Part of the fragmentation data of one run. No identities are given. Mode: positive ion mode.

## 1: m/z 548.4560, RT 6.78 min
BEGIN PEAKS
83.0849,17.26%
84.0841,32.98%
112.1117,39.31%
112.1174,25.68%
126.0197,29.96%
199.1232,21.33%
208.1292,18.79%
223.1865,18.27%
287.1778,21.83%
347.1290,31.47%
352.0632,26.90%
379.2904,17.76%
393.2258,16.75%
402.3516,20.81%
415.3524,19.29%
437.3818,35.52%
444.2118,18.27%
502.2274,21.33%
509.3796,16.75%
520.2385,18.27%
530.4725,100.00%
531.4790,23.35%
END PEAKS

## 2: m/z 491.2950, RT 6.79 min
BEGIN PEAKS
109.1068,30.78%
112.1098,30.78%
143.1040,30.78%
175.0335,29.49%
185.0836,28.20%
206.0328,32.05%
207.0720,29.49%
229.1563,32.05%
259.1372,50.00%
267.1787,41.02%
267.2206,32.05%
325.2036,47.42%
343.6984,30.78%
404.1642,35.90%
405.2696,34.60%
435.2602,50.00%
450.6992,30.78%
454.9871,47.42%
459.2093,100.00%
473.3564,43.57%
474.3665,32.05%
482.2646,44.88%
END PEAKS

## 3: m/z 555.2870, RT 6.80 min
BEGIN PEAKS
114.0931,44.82%
171.1995,53.44%
177.1116,67.23%
184.9447,56.87%
305.0934,46.54%
308.1703,68.97%
321.0944,48.28%
341.1338,44.82%
345.2549,50.00%
363.2843,96.56%
364.3073,50.00%
394.2793,46.54%
413.1558,50.00%
414.6903,56.87%
429.6940,51.74%
469.0834,100.00%
492.3924,58.62%
493.3106,43.10%
497.3035,56.87%
524.3239,48.28%
526.7822,43.10%
545.3771,48.28%
END PEAKS

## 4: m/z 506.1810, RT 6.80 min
BEGIN PEAKS
149.0235,41.46%
189.0547,4.87%
207.0645,41.50%
207.0769,10.55%
214.1913,4.26%
265.1074,100.00%
266.1113,18.02%
END PEAKS

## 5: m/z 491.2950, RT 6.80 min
BEGIN PEAKS
83.0833,42.83%
145.1049,100.00%
192.1571,42.83%
209.1144,48.54%
210.1474,37.12%
225.9487,42.83%
241.1167,44.27%
267.1230,54.28%
267.1521,41.42%
268.2292,51.41%
277.1808,35.69%
280.0786,37.12%
287.1217,39.99%
289.7052,35.69%
315.1362,67.11%
329.1729,41.42%
334.2076,45.70%
379.2824,50.00%
416.1889,47.13%
431.2482,41.42%
456.2903,37.12%
482.1649,51.41%
END PEAKS

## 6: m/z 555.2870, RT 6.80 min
BEGIN PEAKS
188.9897,46.00%
207.0669,62.00%
212.0901,50.00%
271.1776,50.00%
301.1389,48.00%
302.1522,54.00%
315.1367,52.00%
328.1518,58.00%
340.1938,48.00%
385.8576,56.00%
410.2169,88.00%
417.8276,54.00%
420.0228,76.00%
427.2328,68.00%
429.7355,100.00%
438.1829,66.00%
478.1300,48.00%
494.1719,92.00%
496.2299,54.00%
528.7167,50.00%
538.0952,48.00%
546.8636,50.00%
END PEAKS

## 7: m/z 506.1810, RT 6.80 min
BEGIN PEAKS
128.0683,4.32%
149.0114,4.46%
149.0215,30.27%
149.0318,22.60%
182.1498,5.16%
183.1845,4.74%
207.0625,56.64%
207.0740,19.79%
208.0760,4.32%
227.1825,6.27%
265.1079,100.00%
266.1052,9.90%
279.2113,4.74%
341.1485,4.88%
365.1167,4.18%
379.2759,7.39%
452.2909,4.32%
470.2450,5.16%
END PEAKS

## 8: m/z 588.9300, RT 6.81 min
BEGIN PEAKS
117.9572,88.86%
341.2369,94.40%
354.1854,66.65%
359.7714,66.65%
381.7870,72.19%
404.3330,80.52%
413.4672,74.99%
414.1191,72.19%
429.1029,69.45%
436.3096,66.65%
437.1477,97.20%
450.8687,66.65%
454.3233,69.45%
473.8800,69.45%
491.2555,77.78%
516.9166,94.40%
532.2570,100.00%
536.2673,88.86%
541.3175,72.19%
555.3052,74.99%
560.8085,72.19%
582.9557,97.20%
END PEAKS

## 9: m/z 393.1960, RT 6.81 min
BEGIN PEAKS
112.1102,60.83%
114.0908,58.13%
138.1252,28.86%
166.1568,40.21%
192.1129,28.86%
209.1654,57.73%
213.1961,28.86%
237.1070,46.41%
244.1158,34.03%
254.1426,56.69%
255.2514,100.00%
277.1437,62.40%
293.1472,33.00%
301.0113,65.99%
311.0810,31.96%
311.1880,40.21%
312.1667,58.76%
321.0956,35.04%
323.2456,47.44%
325.2159,62.89%
333.1869,52.56%
336.1858,28.86%
END PEAKS

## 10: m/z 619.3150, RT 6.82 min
BEGIN PEAKS
223.1225,27.00%
268.2127,32.00%
292.1219,28.00%
341.2528,100.00%
389.2504,28.00%
405.7221,87.00%
406.7149,50.99%
448.1615,27.00%
478.2262,57.00%
486.1045,56.01%
492.3971,36.01%
527.7410,45.00%
551.4161,27.00%
557.1347,30.00%
575.1753,45.00%
581.8780,36.01%
596.7766,47.98%
601.3466,28.99%
610.2712,53.00%
610.3347,52.02%
610.3558,53.99%
610.8273,28.99%
END PEAKS

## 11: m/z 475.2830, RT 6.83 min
BEGIN PEAKS
109.0700,2.83%
121.0712,3.83%
126.1013,5.38%
135.0412,2.64%
162.1206,6.02%
184.1710,5.83%
184.1841,2.64%
201.2029,2.55%
270.1660,6.56%
280.1933,3.83%
288.1630,2.55%
318.7580,3.01%
341.2554,3.01%
362.2654,3.37%
364.1945,7.65%
375.9496,2.64%
394.7597,2.55%
399.2202,3.92%
417.7985,2.83%
446.3022,8.84%
458.2363,4.19%
475.2871,100.00%
END PEAKS

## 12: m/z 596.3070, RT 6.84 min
BEGIN PEAKS
100.1157,53.06%
126.1281,89.83%
189.0742,61.21%
201.1111,48.99%
207.0693,55.12%
210.1455,53.06%
233.0982,67.34%
264.0235,55.12%
268.0120,63.30%
361.6666,63.30%
401.1380,61.21%
435.2175,67.34%
437.2495,91.85%
454.2764,48.99%
456.2547,48.99%
481.7341,100.00%
530.9069,83.70%
539.4067,51.04%
546.2932,93.87%
555.3458,59.19%
567.8112,61.21%
574.4016,93.87%
END PEAKS

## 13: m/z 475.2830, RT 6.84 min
BEGIN PEAKS
69.0666,1.88%
107.0954,3.59%
131.0689,1.46%
138.1318,1.52%
184.1777,2.13%
248.1249,1.58%
263.2262,1.76%
268.2185,2.43%
303.7519,1.52%
305.0901,1.46%
319.1419,1.82%
362.2755,3.89%
369.3001,2.80%
378.3232,2.43%
394.2252,2.73%
394.2643,5.77%
397.3248,3.28%
435.2489,1.82%
436.3544,1.70%
447.2450,1.52%
448.2112,1.52%
475.2896,100.00%
END PEAKS

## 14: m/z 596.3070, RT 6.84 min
BEGIN PEAKS
166.0995,58.34%
183.1690,43.77%
212.0888,47.92%
270.1828,56.27%
293.1721,50.00%
354.2829,47.92%
402.2701,56.27%
418.7758,45.84%
437.3279,100.00%
473.7291,45.84%
485.2576,50.00%
492.3299,60.42%
511.1579,97.92%
511.8173,89.61%
525.3027,77.08%
536.8831,60.42%
537.2805,58.34%
566.4285,50.00%
579.2141,50.00%
582.4349,54.19%
587.3187,93.77%
591.7857,62.50%
END PEAKS

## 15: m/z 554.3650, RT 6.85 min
BEGIN PEAKS
89.0637,47.14%
147.0732,87.15%
199.1160,50.00%
242.1608,38.56%
296.2109,74.29%
323.1247,41.42%
330.1424,71.41%
344.0165,42.86%
358.2723,71.41%
362.6945,60.02%
379.1873,100.00%
395.1894,52.86%
440.2244,87.15%
474.3142,40.01%
482.7068,38.56%
486.3668,80.01%
525.8011,40.01%
532.3011,57.14%
533.2545,38.56%
545.2975,85.73%
546.2859,45.72%
546.7644,42.86%
END PEAKS

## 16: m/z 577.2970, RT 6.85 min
BEGIN PEAKS
89.0611,68.86%
249.1367,65.57%
251.1124,63.95%
301.0723,59.05%
301.1555,59.05%
324.9513,80.33%
354.3758,65.57%
401.0414,68.86%
423.1641,55.76%
424.8340,54.10%
426.3275,55.76%
427.3692,100.00%
433.7581,50.86%
454.8507,55.76%
473.1752,59.05%
475.2425,63.95%
491.1497,54.10%
497.0510,75.43%
542.1944,95.14%
547.4184,54.10%
559.3176,65.57%
568.3336,57.38%
END PEAKS

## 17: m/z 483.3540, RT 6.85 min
BEGIN PEAKS
103.0594,5.02%
179.1093,4.14%
181.1655,4.64%
210.1832,16.74%
210.1947,6.92%
227.2083,5.98%
227.2196,5.02%
234.7405,4.27%
243.0717,4.14%
278.1187,6.77%
309.2913,100.00%
310.2913,5.03%
310.3034,8.57%
369.0898,5.40%
369.3122,10.54%
401.2924,9.67%
402.3220,5.40%
424.2434,7.15%
END PEAKS

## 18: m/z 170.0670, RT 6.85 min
BEGIN PEAKS
65.0366,5.82%
68.9489,4.01%
72.0482,4.61%
77.0382,4.21%
83.0074,4.21%
83.0605,4.01%
83.0867,8.42%
87.9404,4.01%
88.9844,6.19%
92.0518,19.06%
93.0567,100.00%
93.0643,13.40%
94.0596,4.81%
127.0600,4.61%
128.0592,8.42%
128.0723,6.62%
129.0112,5.82%
129.0718,7.62%
152.0651,12.63%
168.0804,4.81%
END PEAKS

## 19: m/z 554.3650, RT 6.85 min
BEGIN PEAKS
112.1201,30.13%
114.9633,28.08%
133.9901,26.71%
198.1445,19.85%
335.0725,21.92%
385.0138,19.17%
391.0615,20.55%
405.2013,41.79%
411.0477,19.17%
422.1586,26.71%
425.0095,30.13%
468.9047,19.85%
519.3157,22.61%
523.2986,30.13%
526.2811,30.13%
526.2954,22.61%
526.7831,32.87%
533.3327,43.84%
536.3479,34.94%
540.5900,21.24%
546.3201,33.57%
554.3727,100.00%
END PEAKS

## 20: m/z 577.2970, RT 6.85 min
BEGIN PEAKS
116.0685,48.23%
174.0350,64.29%
207.0725,91.11%
221.0790,55.36%
259.1364,76.78%
286.1981,60.73%
301.0865,42.87%
304.1151,46.44%
323.7321,44.64%
325.2339,66.09%
351.1792,60.73%
356.8313,69.65%
367.0393,42.87%
409.1977,55.36%
418.2893,44.64%
477.2220,48.23%
515.3154,60.73%
524.2588,42.87%
528.6883,44.64%
536.4226,100.00%
543.5442,44.64%
548.8039,80.38%
END PEAKS

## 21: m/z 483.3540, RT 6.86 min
BEGIN PEAKS
133.0854,5.32%
197.1209,4.51%
210.1792,9.28%
210.1910,12.17%
221.0819,6.74%
224.1975,4.02%
227.2168,27.18%
309.2916,100.00%
310.2872,12.21%
310.3027,29.97%
358.1985,4.14%
369.3087,7.27%
369.3208,12.10%
386.2573,4.14%
397.1147,4.14%
401.2981,10.63%
401.3186,11.11%
438.1686,6.85%
438.3246,4.49%
481.2784,4.14%
END PEAKS

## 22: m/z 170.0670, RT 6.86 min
BEGIN PEAKS
66.0454,4.83%
92.0503,18.23%
92.0561,4.71%
93.0569,100.00%
93.0654,13.18%
153.0775,5.08%
154.0654,7.07%
168.0753,8.55%
168.0898,4.09%
END PEAKS

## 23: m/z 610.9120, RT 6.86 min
BEGIN PEAKS
245.0744,29.35%
305.2076,26.08%
315.1318,27.17%
382.7228,68.49%
422.9876,33.70%
438.8341,26.08%
440.7225,100.00%
451.7624,31.54%
454.3220,47.83%
462.3100,32.62%
470.2455,50.00%
477.1039,38.04%
490.1995,33.70%
495.3136,31.54%
524.1975,32.62%
571.2396,27.17%
573.9143,38.04%
579.7938,28.27%
593.1480,43.49%
593.2958,29.35%
593.8559,26.08%
594.2372,42.38%
END PEAKS

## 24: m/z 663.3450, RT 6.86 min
BEGIN PEAKS
113.1014,14.53%
207.0809,45.57%
302.1060,18.06%
317.7461,12.96%
349.1221,17.28%
375.1379,12.57%
378.1624,12.57%
391.2032,12.17%
454.2658,17.28%
467.8151,12.96%
497.1792,26.32%
498.3126,15.32%
501.6593,13.36%
515.3374,16.10%
542.6838,16.50%
602.3589,13.36%
621.9185,13.75%
627.3266,14.92%
635.3658,14.13%
645.2979,14.13%
651.0763,23.17%
663.3359,100.00%
END PEAKS

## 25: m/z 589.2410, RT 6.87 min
BEGIN PEAKS
133.0657,50.85%
265.1397,71.17%
309.2677,60.99%
331.0499,64.37%
346.7562,60.99%
371.2339,57.61%
375.3013,64.37%
415.8247,52.54%
416.3237,55.92%
429.7555,52.54%
433.0487,100.00%
487.5804,69.48%
488.3609,59.30%
489.3868,91.50%
491.1052,52.54%
508.4239,62.68%
518.2390,62.68%
522.2952,57.61%
542.3885,67.79%
549.0070,72.86%
561.8539,52.54%
571.3083,88.12%
END PEAKS

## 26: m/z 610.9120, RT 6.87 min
BEGIN PEAKS
99.0600,100.00%
207.0711,79.78%
213.0821,36.71%
223.1520,37.99%
236.1309,45.58%
296.0518,40.52%
378.3032,43.05%
424.9498,49.37%
432.9898,83.57%
450.2409,74.68%
475.1050,63.31%
492.7913,81.04%
494.2720,36.71%
500.4418,39.26%
538.3749,34.18%
539.2568,59.52%
548.3421,45.58%
552.0760,35.45%
570.2491,43.05%
570.9991,35.45%
583.3248,35.45%
593.4108,58.25%
END PEAKS

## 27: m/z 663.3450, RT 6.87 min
BEGIN PEAKS
87.0495,9.73%
141.1016,8.05%
201.1311,8.39%
210.1534,11.07%
264.2083,8.05%
295.1245,8.05%
317.9081,8.73%
352.7173,8.73%
360.7818,8.73%
433.0186,9.39%
449.2107,11.07%
476.1115,13.76%
516.3813,8.39%
563.4011,7.72%
564.2684,9.39%
572.3527,7.72%
605.2332,14.77%
605.9474,8.39%
618.4006,12.41%
622.4370,14.77%
632.4786,23.49%
663.3408,100.00%
END PEAKS

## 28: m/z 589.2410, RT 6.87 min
BEGIN PEAKS
58.0652,32.15%
160.0812,28.58%
175.0987,29.77%
216.0433,46.44%
305.0332,33.33%
311.2340,60.72%
329.1380,28.58%
370.2347,32.15%
376.1634,32.15%
392.1996,28.58%
429.0245,32.15%
470.4470,48.82%
475.8203,28.58%
493.3942,28.58%
496.8326,28.58%
503.3775,41.67%
553.2878,73.85%
558.2653,35.72%
570.7809,52.38%
572.2546,38.10%
580.3116,38.10%
582.1637,100.00%
END PEAKS

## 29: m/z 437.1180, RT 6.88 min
BEGIN PEAKS
72.0485,14.89%
149.0226,32.06%
150.0303,6.83%
155.0287,23.91%
155.0413,10.74%
207.0684,100.00%
213.0784,11.47%
228.1593,12.20%
231.0793,23.68%
253.1428,8.30%
254.1257,6.83%
265.1024,20.33%
265.1129,51.68%
267.1410,8.05%
268.0464,8.78%
271.1129,51.22%
271.1317,40.77%
310.1156,8.30%
361.1072,19.03%
378.1751,9.03%
397.0551,7.08%
420.2608,13.66%
END PEAKS

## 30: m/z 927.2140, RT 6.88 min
BEGIN PEAKS
475.0968,41.53%
476.1028,14.00%
852.1616,1.80%
915.9731,3.25%
927.2108,100.00%
END PEAKS

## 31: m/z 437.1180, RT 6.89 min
BEGIN PEAKS
112.1159,21.00%
121.0689,10.35%
149.0244,74.60%
155.0332,50.23%
207.0655,100.00%
208.0691,12.54%
208.1153,13.48%
213.0669,21.66%
213.0830,19.22%
231.0889,32.93%
248.1396,13.48%
265.1060,33.06%
271.1186,29.46%
293.1529,16.62%
297.0496,11.91%
355.2272,14.73%
379.0945,35.19%
379.1111,22.11%
391.2491,10.66%
397.1824,15.68%
401.1274,12.23%
419.1166,16.37%
END PEAKS

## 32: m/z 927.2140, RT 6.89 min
BEGIN PEAKS
265.1749,2.40%
272.2055,2.12%
341.2108,2.96%
349.1278,2.40%
474.9243,1.83%
475.0938,45.63%
475.1116,37.11%
476.1053,25.93%
573.7660,3.67%
711.8847,3.18%
739.3839,4.09%
791.1333,4.16%
820.8340,2.12%
869.1169,1.98%
901.8760,1.91%
912.3868,2.82%
922.8133,1.83%
927.2082,100.00%
END PEAKS

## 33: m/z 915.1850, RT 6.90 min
BEGIN PEAKS
87.0438,12.02%
265.1291,17.83%
369.9820,11.61%
413.1260,25.71%
427.0157,37.99%
427.0294,31.25%
442.2617,11.20%
459.9999,12.43%
484.0479,13.68%
485.0519,100.00%
485.0753,51.28%
486.0669,23.21%
487.0683,14.93%
590.2873,12.02%
708.8861,15.76%
716.2505,16.99%
724.5339,15.76%
839.1128,17.83%
880.1234,21.56%
897.1736,43.57%
898.1642,17.83%
915.1763,33.58%
END PEAKS

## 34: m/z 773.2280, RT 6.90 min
BEGIN PEAKS
114.0910,4.15%
246.1255,8.30%
343.2133,10.61%
409.2595,8.45%
411.0361,6.46%
454.1291,5.07%
469.0558,5.69%
469.0856,100.00%
470.0846,4.92%
574.8042,4.46%
639.1276,8.83%
639.1478,21.83%
657.1365,9.99%
666.1270,15.69%
681.1490,9.84%
682.1619,4.15%
705.4095,6.76%
755.2220,9.53%
755.7398,4.15%
END PEAKS

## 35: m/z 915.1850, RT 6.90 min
BEGIN PEAKS
207.0656,20.03%
322.0558,18.49%
350.1014,19.52%
368.9719,33.89%
407.2345,13.87%
414.1219,13.87%
427.0111,12.85%
440.0353,13.36%
485.0545,100.00%
485.1056,14.89%
519.7693,12.33%
546.9910,14.39%
693.1028,13.36%
790.0743,22.08%
838.7610,13.87%
839.1194,35.44%
875.0060,12.33%
875.1235,14.89%
885.1530,15.92%
902.3704,19.00%
906.4788,30.31%
915.1805,49.33%
END PEAKS

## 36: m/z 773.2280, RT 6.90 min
BEGIN PEAKS
324.2244,4.49%
446.2010,4.37%
469.0852,100.00%
470.0811,6.95%
470.0964,12.41%
472.6997,4.86%
507.1134,4.37%
539.6340,4.98%
639.1271,10.56%
639.1533,17.53%
640.1527,6.56%
654.1782,4.49%
699.3451,23.79%
722.6812,4.86%
773.2357,71.78%
END PEAKS

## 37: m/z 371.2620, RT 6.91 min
BEGIN PEAKS
142.1569,79.66%
143.1360,26.35%
149.0211,70.09%
152.1464,40.13%
178.1662,22.76%
180.1402,85.04%
185.0588,22.76%
209.1667,44.04%
209.1759,25.44%
211.1740,38.41%
211.1857,32.98%
211.1983,42.37%
229.1870,49.33%
253.1992,100.00%
255.0973,25.15%
264.2748,31.73%
272.0846,28.74%
292.2729,22.76%
297.0403,24.63%
309.2564,22.76%
315.2024,29.94%
330.1495,36.37%
END PEAKS

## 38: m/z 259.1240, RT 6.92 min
BEGIN PEAKS
66.0571,47.82%
68.9983,100.00%
103.0612,38.04%
118.9890,51.07%
129.0210,36.96%
132.9738,46.74%
140.9668,35.85%
145.0867,35.85%
160.1104,45.63%
170.1198,81.52%
174.1344,28.26%
175.1389,34.78%
187.1688,35.85%
188.1404,29.33%
199.1734,32.59%
216.0884,78.22%
216.1012,32.59%
216.1753,32.59%
218.1578,51.07%
231.1865,29.33%
241.1086,34.78%
242.1937,30.43%
END PEAKS

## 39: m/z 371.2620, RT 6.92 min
BEGIN PEAKS
95.0829,19.19%
99.0620,20.35%
112.0792,18.60%
142.1224,59.79%
142.1593,91.58%
149.0178,40.62%
149.0311,37.83%
168.1742,24.42%
180.1357,39.61%
180.1465,23.01%
181.0900,23.84%
207.0732,19.19%
209.1649,74.99%
211.1795,100.00%
211.1948,37.13%
229.1925,25.00%
253.1923,68.63%
290.2175,23.84%
312.0373,16.86%
312.2563,16.86%
313.1280,27.91%
371.2619,49.43%
END PEAKS

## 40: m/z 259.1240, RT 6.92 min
BEGIN PEAKS
68.9976,50.93%
69.0033,65.48%
79.0541,38.18%
101.0265,36.35%
106.0162,69.09%
111.0070,39.31%
117.0581,61.82%
121.0040,43.63%
124.1098,41.82%
125.0160,49.10%
125.0438,54.54%
129.0235,38.16%
146.0956,38.18%
156.0912,52.73%
158.9732,60.01%
162.0908,38.18%
177.0554,54.54%
188.0340,41.82%
198.0909,38.18%
202.0770,100.00%
218.0827,65.48%
242.1929,58.20%
END PEAKS

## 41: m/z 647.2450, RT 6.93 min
BEGIN PEAKS
282.2191,16.41%
343.0967,30.57%
343.1100,32.81%
397.3217,34.03%
407.1833,14.89%
425.2178,16.71%
429.1005,21.59%
429.2355,20.67%
463.0947,15.20%
481.1078,100.00%
495.1917,20.06%
496.1855,15.20%
510.1896,17.32%
513.1634,32.32%
525.2383,71.00%
527.1849,14.89%
529.2040,18.24%
531.1837,47.27%
536.7262,24.01%
555.1796,32.52%
570.2523,17.32%
629.8757,26.73%
END PEAKS

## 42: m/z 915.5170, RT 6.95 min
BEGIN PEAKS
295.1107,1.43%
365.1026,1.55%
414.1240,1.15%
485.0621,1.03%
544.3624,1.39%
572.2673,0.95%
578.7042,0.87%
599.0854,1.79%
631.1511,1.23%
647.4457,1.47%
766.5458,1.11%
774.6657,1.51%
782.6247,0.99%
817.9188,1.15%
825.2797,0.99%
834.1968,2.70%
858.7655,0.87%
875.0992,3.33%
889.1848,1.11%
894.9794,1.98%
898.2095,0.99%
915.5151,100.00%
END PEAKS

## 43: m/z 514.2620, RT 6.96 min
BEGIN PEAKS
91.0562,26.71%
177.1100,17.12%
206.1546,21.91%
254.2025,15.75%
265.0545,18.49%
283.1135,17.12%
288.1537,17.81%
323.1583,19.17%
374.1066,15.75%
390.1571,23.29%
392.1172,15.75%
400.1196,17.12%
413.7943,16.43%
417.2916,22.61%
427.0188,18.49%
432.3663,16.43%
435.3071,19.17%
469.1003,26.71%
475.0929,100.00%
487.2233,21.23%
498.2617,17.81%
514.2590,75.67%
END PEAKS

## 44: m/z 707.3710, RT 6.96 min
BEGIN PEAKS
131.0529,44.24%
143.1133,39.34%
170.0683,63.92%
210.0962,40.97%
327.0834,40.97%
357.2776,37.71%
365.1598,32.78%
365.1802,32.78%
404.3032,100.00%
412.1539,44.24%
493.2079,39.34%
573.9584,54.10%
574.9379,39.34%
591.2659,45.90%
593.3388,54.10%
613.0588,57.36%
621.2366,39.34%
647.4315,93.40%
661.2785,57.36%
676.1890,49.17%
678.4225,42.60%
699.7985,39.34%
END PEAKS

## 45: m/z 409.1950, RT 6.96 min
BEGIN PEAKS
112.1147,48.13%
137.1072,49.31%
149.0305,70.42%
158.0670,41.08%
160.9992,100.00%
206.1965,64.54%
216.1333,31.70%
239.0844,62.24%
265.1582,41.08%
273.1244,37.57%
277.0922,42.26%
285.9838,35.21%
291.1576,42.26%
309.1670,42.26%
311.1335,55.19%
334.2177,35.21%
337.1291,34.06%
339.1942,34.06%
349.1723,86.88%
349.1982,85.68%
351.1481,75.14%
351.1705,35.21%
END PEAKS

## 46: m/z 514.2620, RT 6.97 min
BEGIN PEAKS
99.0439,35.99%
114.0889,57.31%
115.0983,71.97%
118.0931,32.00%
138.1270,32.00%
152.1076,33.34%
183.0809,32.00%
203.1129,60.00%
210.1494,32.00%
255.1937,62.64%
263.1593,40.00%
269.0467,34.66%
290.1735,34.66%
299.1054,40.00%
332.8441,35.99%
373.9770,50.67%
388.2243,40.00%
391.1565,70.67%
411.1256,41.32%
413.0581,40.00%
475.0977,100.00%
490.7830,61.35%
END PEAKS

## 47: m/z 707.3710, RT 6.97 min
BEGIN PEAKS
174.0402,29.13%
310.2123,32.04%
328.0869,35.93%
331.1534,26.21%
380.2387,25.24%
413.1309,23.30%
489.2180,25.24%
494.2677,35.93%
548.6780,24.27%
574.2604,100.00%
582.2277,27.19%
617.8796,52.43%
623.1169,29.13%
626.9481,82.51%
635.8014,24.27%
640.5323,57.29%
641.8164,28.16%
649.4713,24.27%
661.3817,30.10%
666.9735,24.27%
679.4537,52.43%
695.5626,27.19%
END PEAKS

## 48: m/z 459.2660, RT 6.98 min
BEGIN PEAKS
100.1160,51.01%
133.0919,79.60%
151.0784,55.10%
167.0459,61.21%
175.9433,51.01%
200.9411,79.60%
201.0921,100.00%
237.1208,48.96%
247.1071,48.96%
254.0874,53.05%
319.1786,59.16%
333.1433,59.16%
333.1624,67.32%
344.8629,67.32%
349.2182,61.21%
357.1434,75.50%
360.2168,48.96%
374.1291,65.30%
401.1434,69.40%
415.2230,54.97%
419.2537,57.15%
447.2522,57.15%
END PEAKS

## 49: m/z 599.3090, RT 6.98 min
BEGIN PEAKS
87.0395,50.00%
138.1212,43.10%
223.1511,63.76%
375.2343,65.48%
376.2505,62.05%
384.1964,46.54%
397.3168,48.25%
435.0341,68.98%
458.2594,50.00%
460.2312,43.10%
475.9689,43.10%
477.0019,51.72%
483.9812,44.82%
488.1353,43.10%
493.0468,56.87%
509.9964,43.10%
527.4150,44.82%
557.2984,53.43%
570.8063,100.00%
571.3253,44.82%
583.2876,100.00%
591.3766,58.61%
END PEAKS

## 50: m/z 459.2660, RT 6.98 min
BEGIN PEAKS
121.0656,30.14%
151.0367,38.37%
155.1288,42.48%
166.1285,100.00%
177.1051,47.96%
193.0533,31.50%
241.1173,31.50%
276.1191,41.09%
300.9557,49.32%
337.1216,38.37%
337.1606,35.67%
340.2613,32.89%
341.2649,58.91%
347.1478,32.89%
351.1590,35.61%
351.1979,71.23%
373.1687,37.00%
379.3053,61.63%
400.1716,38.37%
419.0404,35.61%
441.2721,53.43%
442.2641,71.23%
END PEAKS

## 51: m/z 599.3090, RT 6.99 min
BEGIN PEAKS
89.0642,59.47%
241.1073,35.13%
251.1148,48.68%
252.1570,45.95%
265.1097,79.74%
274.1647,43.26%
317.1452,39.21%
319.1633,41.89%
322.1520,36.50%
324.0074,50.00%
362.1735,60.84%
371.1996,35.13%
425.1267,39.21%
427.2408,43.26%
450.2089,37.84%
467.0184,45.95%
474.2344,50.00%
493.3005,40.55%
511.2673,47.31%
525.2477,47.31%
566.7997,41.89%
570.3179,100.00%
END PEAKS

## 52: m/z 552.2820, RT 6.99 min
BEGIN PEAKS
83.0904,50.00%
126.0284,37.51%
130.0424,39.06%
156.0715,42.20%
229.0498,67.18%
239.0992,34.37%
263.1884,43.75%
355.0681,37.51%
365.0968,42.20%
381.1672,100.00%
381.8108,39.06%
385.1736,37.51%
413.3969,35.95%
437.3346,53.14%
452.0394,35.95%
452.8721,57.83%
465.3195,37.51%
491.7777,50.00%
510.3813,37.51%
511.1764,57.73%
523.2812,64.08%
534.3765,40.65%
END PEAKS

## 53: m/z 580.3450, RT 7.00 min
BEGIN PEAKS
177.1156,35.63%
205.1195,37.93%
207.1419,31.03%
210.1490,40.23%
273.1896,28.73%
308.1135,50.56%
319.0881,32.18%
330.1715,33.33%
352.1926,42.51%
362.1029,49.41%
383.2215,32.18%
427.2185,100.00%
442.3423,37.93%
464.7871,31.03%
477.0339,37.93%
497.1593,49.44%
497.2020,29.88%
501.1875,28.73%
527.2858,31.03%
560.2160,51.70%
569.3859,33.33%
580.3373,53.77%
END PEAKS

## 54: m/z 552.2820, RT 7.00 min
BEGIN PEAKS
145.1037,48.25%
209.0759,62.05%
229.0479,100.00%
241.1257,56.90%
277.3015,70.65%
322.1513,68.95%
323.1623,68.48%
324.7681,56.90%
343.2123,70.65%
353.9977,60.30%
355.2999,53.45%
366.1970,48.25%
393.1036,44.80%
404.3039,46.53%
439.2960,63.75%
443.2074,46.53%
468.2187,63.75%
506.9481,50.00%
511.2506,46.53%
511.2998,87.90%
517.1605,62.05%
523.2711,84.45%
END PEAKS

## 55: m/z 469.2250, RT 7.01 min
BEGIN PEAKS
114.0923,76.56%
115.0935,27.66%
158.1162,27.66%
166.0596,38.28%
200.8678,29.77%
223.1132,32.98%
229.0500,37.22%
237.1060,26.58%
252.9663,26.58%
268.7092,26.58%
281.1398,29.77%
297.0549,31.90%
309.1619,31.90%
336.6765,26.58%
374.0728,44.68%
391.1937,27.66%
398.2156,100.00%
409.3700,27.66%
411.1414,24.46%
423.9569,25.53%
428.2214,25.53%
429.2118,28.72%
END PEAKS

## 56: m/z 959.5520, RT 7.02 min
BEGIN PEAKS
531.3215,3.09%
626.0061,3.20%
644.1140,2.58%
700.9520,2.17%
723.7146,2.37%
723.8976,6.19%
726.0058,2.27%
728.8901,4.85%
742.2535,2.58%
759.1310,3.40%
796.6286,8.14%
842.0460,3.09%
847.7329,3.40%
848.5549,2.58%
866.2238,2.47%
867.1403,2.17%
894.0688,2.89%
911.6893,20.62%
927.8736,2.27%
928.3525,2.58%
953.9113,2.27%
959.5458,100.00%
END PEAKS

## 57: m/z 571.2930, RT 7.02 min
BEGIN PEAKS
89.0580,10.07%
99.0901,14.10%
116.0971,13.70%
151.1007,9.67%
177.0528,12.09%
287.1310,13.30%
313.1621,12.09%
371.2666,12.09%
373.7020,10.07%
397.2067,31.83%
412.7445,17.73%
416.7986,12.09%
456.9586,19.74%
494.2784,16.52%
502.1231,13.30%
531.2451,12.49%
544.3922,11.69%
550.8100,10.07%
554.3021,10.48%
556.5938,10.48%
561.9565,11.69%
571.2895,100.00%
END PEAKS

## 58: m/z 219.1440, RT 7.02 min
BEGIN PEAKS
77.0383,4.33%
91.0515,4.46%
91.0571,7.27%
92.0504,7.97%
105.0684,8.53%
106.0762,9.11%
107.0913,7.06%
115.0498,5.19%
119.0818,9.94%
119.0882,8.97%
121.1010,17.76%
133.1043,10.67%
143.0730,4.55%
143.0915,9.22%
149.1016,5.58%
158.1048,4.55%
159.0213,4.33%
159.0276,8.47%
159.0865,4.55%
161.1393,6.07%
170.1133,6.15%
203.1427,100.00%
END PEAKS

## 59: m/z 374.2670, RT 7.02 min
BEGIN PEAKS
211.0829,7.21%
217.1244,6.22%
243.1385,8.21%
245.0361,6.22%
246.2218,7.46%
274.1969,12.07%
274.2137,13.39%
292.2311,100.00%
292.2777,10.21%
293.2321,30.10%
301.1496,6.22%
311.2281,6.72%
315.1628,16.43%
317.1631,9.95%
319.1247,8.96%
330.2490,6.47%
337.2037,8.46%
337.2379,11.44%
347.2363,6.97%
348.0741,8.21%
357.2309,11.44%
374.2723,16.67%
END PEAKS

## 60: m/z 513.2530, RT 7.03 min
BEGIN PEAKS
131.0906,83.77%
152.1074,35.02%
177.1204,85.02%
215.1340,43.76%
234.0649,40.01%
246.9929,31.24%
252.1702,41.26%
266.1924,35.02%
277.1108,41.26%
278.2000,29.99%
279.1213,91.26%
295.1457,42.51%
302.0814,29.99%
329.2235,35.02%
357.1926,29.99%
370.1287,31.24%
400.7451,31.24%
408.7578,53.75%
417.1837,31.24%
432.0372,100.00%
472.3654,37.51%
478.8328,36.27%
END PEAKS

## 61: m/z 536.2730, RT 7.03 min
BEGIN PEAKS
71.0495,16.16%
112.1186,17.97%
123.0835,15.57%
133.0890,15.57%
137.1029,14.38%
149.0192,15.57%
169.0589,31.15%
209.1220,26.36%
227.1374,44.92%
239.0785,26.95%
276.0728,19.77%
298.1521,20.96%
303.1869,15.57%
323.1290,16.77%
323.7043,100.00%
341.2147,19.77%
414.0241,17.37%
423.9577,29.34%
426.1670,17.37%
450.1782,20.96%
514.2438,18.57%
518.2760,17.37%
END PEAKS

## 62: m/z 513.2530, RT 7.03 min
BEGIN PEAKS
135.0776,57.39%
207.0895,51.83%
254.1316,87.02%
271.9465,44.43%
292.9888,85.18%
316.2034,90.73%
329.6855,61.10%
334.1796,48.12%
354.2422,83.30%
364.9888,79.59%
379.2424,44.43%
395.8575,44.43%
414.2689,59.27%
415.1702,92.57%
443.7926,64.82%
452.2756,61.10%
453.2482,46.28%
456.8729,88.85%
465.6792,59.27%
472.2479,48.12%
481.4500,46.28%
485.2623,100.00%
END PEAKS

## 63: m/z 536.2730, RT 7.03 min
BEGIN PEAKS
84.9620,50.96%
112.1142,54.90%
137.0694,100.00%
211.0744,78.42%
225.0531,60.77%
253.0597,56.87%
265.1074,96.85%
269.1094,56.87%
275.2454,50.96%
282.1679,56.87%
311.8260,54.90%
316.3555,58.80%
323.2381,54.90%
324.2234,58.80%
350.1742,56.87%
367.6582,96.06%
394.1645,52.93%
414.8148,80.39%
418.1937,58.80%
477.2294,78.42%
518.1481,52.93%
528.2597,70.58%
END PEAKS

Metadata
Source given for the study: cover crops
Preparation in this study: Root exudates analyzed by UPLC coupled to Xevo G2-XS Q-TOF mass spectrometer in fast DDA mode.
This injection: material: root exudate
Dataset: CoverCrop RootExudates LCMS/MS DDA
Accession: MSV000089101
